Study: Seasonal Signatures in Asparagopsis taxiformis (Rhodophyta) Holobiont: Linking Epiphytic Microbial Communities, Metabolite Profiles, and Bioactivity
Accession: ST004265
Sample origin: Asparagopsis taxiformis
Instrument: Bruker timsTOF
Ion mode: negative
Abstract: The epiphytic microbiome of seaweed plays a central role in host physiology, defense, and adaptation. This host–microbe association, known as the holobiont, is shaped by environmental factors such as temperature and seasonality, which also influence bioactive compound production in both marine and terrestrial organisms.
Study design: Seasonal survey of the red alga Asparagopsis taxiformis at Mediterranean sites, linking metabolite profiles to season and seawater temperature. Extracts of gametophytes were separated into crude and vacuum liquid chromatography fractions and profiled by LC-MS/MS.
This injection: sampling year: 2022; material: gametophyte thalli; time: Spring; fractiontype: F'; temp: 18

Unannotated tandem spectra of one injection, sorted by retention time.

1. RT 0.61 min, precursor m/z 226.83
(100.93,133) (101.92,127) (126.91,448) (226.83,999)

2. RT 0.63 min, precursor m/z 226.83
(226.83,999)

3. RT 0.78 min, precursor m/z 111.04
(111.05,999)

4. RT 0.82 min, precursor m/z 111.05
(111.05,999)

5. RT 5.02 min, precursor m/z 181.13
(181.16,999)

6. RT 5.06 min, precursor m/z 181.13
(181.16,999)

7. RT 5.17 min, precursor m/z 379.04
(126.90,999) (289.11,30)

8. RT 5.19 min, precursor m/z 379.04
(126.90,999) (216.83,27) (237.10,23) (343.19,22)

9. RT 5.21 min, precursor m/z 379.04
(123.78,37) (126.90,999) (172.84,58) (246.93,31) (294.90,35)

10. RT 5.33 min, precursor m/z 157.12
(116.95,999) (157.12,939) (157.13,696)

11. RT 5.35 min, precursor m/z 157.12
(157.12,999)

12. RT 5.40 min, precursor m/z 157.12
(157.12,999)

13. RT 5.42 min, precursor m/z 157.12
(157.12,999)

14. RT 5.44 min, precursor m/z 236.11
(177.09,653) (192.12,999)

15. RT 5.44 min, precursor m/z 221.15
(221.15,999)

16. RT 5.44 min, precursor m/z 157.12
(157.12,256) (157.12,999)

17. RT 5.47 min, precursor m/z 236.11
(177.09,999) (192.11,670)

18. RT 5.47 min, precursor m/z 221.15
(220.15,518) (221.16,999)

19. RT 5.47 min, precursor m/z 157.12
(157.12,999)

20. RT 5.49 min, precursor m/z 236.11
(179.07,999)

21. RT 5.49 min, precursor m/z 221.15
(221.15,999)

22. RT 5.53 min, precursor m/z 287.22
(269.21,404) (287.22,999)

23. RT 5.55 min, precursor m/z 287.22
(201.11,154) (285.21,250) (287.22,999)

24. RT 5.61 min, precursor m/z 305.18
(109.07,656) (150.06,416) (195.10,999) (221.15,385) (231.14,395) (247.13,395) (248.14,500)

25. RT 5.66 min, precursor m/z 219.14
(119.97,516) (126.90,527) (219.14,999)

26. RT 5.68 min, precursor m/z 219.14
(219.14,999)

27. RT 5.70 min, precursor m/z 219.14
(219.14,999)

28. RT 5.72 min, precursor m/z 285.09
(180.15,999)

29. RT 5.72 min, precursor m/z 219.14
(126.91,77) (219.14,999)

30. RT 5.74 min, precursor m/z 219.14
(219.14,999)
